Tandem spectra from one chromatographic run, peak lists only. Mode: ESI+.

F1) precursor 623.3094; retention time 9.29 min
226.948 ... 47,
459.225 ... 45,
477.219 ... 45,
485.238 ... 79,
503.238 ... 93,
545.252 ... 100,
550.248 ... 51,
573.242 ... 50,
605.278 ... 47,
620.430 ... 43

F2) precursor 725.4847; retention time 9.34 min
95.048 ... 34,
226.950 ... 43,
391.276 ... 37,
512.344 ... 34,
686.436 ... 40,
693.406 ... 35,
706.479 ... 46,
721.505 ... 100,
722.507 ... 47,
723.502 ... 71

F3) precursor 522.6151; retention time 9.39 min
117.072 ... 66,
213.075 ... 68,
320.866 ... 100,
388.845 ... 88,
479.261 ... 80,
481.274 ... 68,
486.975 ... 78,
506.454 ... 73,
509.387 ... 68,
519.388 ... 96

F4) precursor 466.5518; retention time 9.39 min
131.085 ... 46,
167.076 ... 58,
181.051 ... 100,
397.324 ... 62,
403.049 ... 59,
409.282 ... 48,
413.338 ... 58,
423.328 ... 99,
429.364 ... 48,
444.289 ... 52

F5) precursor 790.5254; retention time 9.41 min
105.982 ... 26,
226.955 ... 30,
279.198 ... 31,
315.163 ... 25,
365.350 ... 32,
378.264 ... 100,
429.219 ... 29,
435.224 ... 70,
593.392 ... 65,
593.850 ... 26

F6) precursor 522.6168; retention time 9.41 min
131.084 ... 48,
150.137 ... 50,
233.147 ... 50,
270.325 ... 54,
388.839 ... 65,
389.306 ... 50,
445.264 ... 59,
477.998 ... 48,
481.324 ... 100,
520.589 ... 52

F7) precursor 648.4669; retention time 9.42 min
261.149 ... 52,
285.170 ... 57,
291.197 ... 84,
306.893 ... 53,
311.198 ... 57,
377.028 ... 53,
510.198 ... 52,
549.298 ... 54,
580.239 ... 52,
645.425 ... 100

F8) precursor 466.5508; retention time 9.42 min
110.106 ... 62,
121.064 ... 71,
191.177 ... 69,
196.078 ... 61,
214.254 ... 100,
226.955 ... 65,
262.150 ... 68,
285.795 ... 56,
452.258 ... 64,
463.346 ... 96

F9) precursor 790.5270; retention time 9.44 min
184.071 ... 72,
226.955 ... 56,
297.132 ... 55,
378.263 ... 100,
435.226 ... 80,
507.307 ... 78,
593.396 ... 71,
724.342 ... 58,
735.331 ... 58,
788.494 ... 57

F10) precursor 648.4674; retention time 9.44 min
119.086 ... 67,
263.127 ... 96,
267.166 ... 64,
337.108 ... 71,
428.292 ... 63,
462.288 ... 71,
466.328 ... 74,
520.325 ... 100,
537.312 ... 66,
644.911 ... 64

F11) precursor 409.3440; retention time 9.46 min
130.155 ... 72,
151.146 ... 72,
215.143 ... 72,
228.142 ... 97,
264.769 ... 73,
273.242 ... 84,
366.201 ... 82,
390.228 ... 75,
394.334 ... 73,
407.317 ... 100

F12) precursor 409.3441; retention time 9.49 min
123.124 ... 40,
159.119 ... 41,
171.071 ... 42,
198.188 ... 43,
202.076 ... 44,
237.151 ... 52,
259.062 ... 41,
302.137 ... 38,
407.205 ... 47,
407.303 ... 100

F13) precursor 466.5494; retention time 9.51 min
155.108 ... 13,
228.196 ... 8,
341.142 ... 8,
362.934 ... 8,
397.277 ... 8,
397.328 ... 100,
398.328 ... 21,
425.343 ... 8,
463.771 ... 12,
464.336 ... 12

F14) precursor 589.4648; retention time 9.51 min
147.131 ... 18,
229.018 ... 20,
259.136 ... 20,
291.192 ... 29,
554.383 ... 18,
571.421 ... 24,
586.411 ... 34,
587.350 ... 24,
587.414 ... 100,
587.549 ... 26

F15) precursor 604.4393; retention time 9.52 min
191.113 ... 61,
228.064 ... 53,
238.135 ... 52,
273.150 ... 57,
338.358 ... 60,
339.266 ... 56,
347.149 ... 57,
354.231 ... 53,
602.403 ... 100,
602.572 ... 59

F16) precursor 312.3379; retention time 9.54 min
51.018 ... 51,
125.113 ... 47,
135.119 ... 38,
212.240 ... 34,
239.144 ... 41,
253.145 ... 47,
289.694 ... 49,
294.278 ... 38,
310.163 ... 42,
310.315 ... 100

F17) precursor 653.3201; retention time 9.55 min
451.209 ... 34,
465.226 ... 53,
503.241 ... 60,
507.273 ... 52,
508.279 ... 37,
535.270 ... 67,
552.274 ... 100,
553.273 ... 39,
561.243 ... 36,
579.262 ... 43

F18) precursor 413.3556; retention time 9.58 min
145.104 ... 100,
217.206 ... 81,
231.167 ... 83,
231.210 ... 81,
259.242 ... 98,
273.216 ... 90,
289.220 ... 86,
371.157 ... 98,
377.318 ... 83,
411.336 ... 81

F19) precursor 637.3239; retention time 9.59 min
226.955 ... 51,
504.244 ... 40,
535.261 ... 44,
537.247 ... 37,
545.251 ... 78,
546.262 ... 100,
564.269 ... 38,
566.280 ... 42,
566.319 ... 40,
573.250 ... 69

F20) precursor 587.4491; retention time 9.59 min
151.119 ... 36,
153.051 ... 35,
229.060 ... 34,
291.198 ... 43,
291.237 ... 31,
302.064 ... 34,
319.220 ... 100,
361.870 ... 35,
513.042 ... 38,
584.415 ... 46

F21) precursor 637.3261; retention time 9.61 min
362.925 ... 96,
422.241 ... 39,
430.904 ... 68,
498.907 ... 38,
545.251 ... 46,
546.257 ... 42,
564.276 ... 100,
634.501 ... 49,
635.291 ... 84,
635.439 ... 44

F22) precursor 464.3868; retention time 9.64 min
242.210 ... 68,
243.217 ... 20,
270.243 ... 53,
298.275 ... 26,
421.313 ... 30,
423.322 ... 100,
424.325 ... 16,
425.325 ... 19,
439.322 ... 18,
441.338 ... 19

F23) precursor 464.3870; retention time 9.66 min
242.214 ... 52,
270.241 ... 71,
271.249 ... 57,
298.274 ... 100,
299.277 ... 63,
416.910 ... 35,
421.311 ... 35,
422.312 ... 36,
423.319 ... 99,
440.321 ... 36

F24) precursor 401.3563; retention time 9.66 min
100.110 ... 21,
111.118 ... 32,
135.036 ... 28,
159.117 ... 31,
271.207 ... 24,
381.352 ... 48,
382.360 ... 28,
383.330 ... 63,
385.313 ... 22,
399.326 ... 100

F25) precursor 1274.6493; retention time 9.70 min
559.268 ... 3,
619.289 ... 22,
620.297 ... 7,
621.294 ... 4,
637.301 ... 100,
638.303 ... 49,
639.307 ... 17,
659.279 ... 5,
660.286 ... 2,
661.279 ... 2

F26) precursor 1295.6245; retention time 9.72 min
551.958 ... 3,
588.126 ... 3,
613.253 ... 4,
637.310 ... 5,
638.315 ... 4,
659.282 ... 100,
660.283 ... 35,
661.289 ... 15,
663.295 ... 3,
703.276 ... 3

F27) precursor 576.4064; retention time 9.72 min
139.177 ... 26,
161.131 ... 27,
181.126 ... 26,
261.178 ... 34,
371.158 ... 35,
444.313 ... 31,
445.309 ... 34,
565.896 ... 45,
573.433 ... 100,
574.445 ... 61

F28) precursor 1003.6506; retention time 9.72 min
627.256 ... 4,
659.282 ... 100,
660.284 ... 34,
661.287 ... 14,
662.286 ... 4

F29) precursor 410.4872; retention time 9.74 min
147.119 ... 31,
151.121 ... 31,
184.168 ... 33,
194.120 ... 31,
282.266 ... 31,
319.299 ... 95,
336.320 ... 100,
355.165 ... 31,
365.288 ... 31,
389.307 ... 38

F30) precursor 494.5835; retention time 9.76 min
90.987 ... 70,
226.950 ... 100,
227.959 ... 59,
242.275 ... 54,
356.920 ... 58,
362.934 ... 56,
450.331 ... 71,
491.294 ... 59,
491.326 ... 60,
492.555 ... 76

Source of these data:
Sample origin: Cyanobacteria
Instrument: maXis
Preparation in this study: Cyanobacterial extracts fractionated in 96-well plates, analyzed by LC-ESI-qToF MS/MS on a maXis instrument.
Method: LC-ESI-qToF MS/MS, maXis
Title: Cyanobacteria
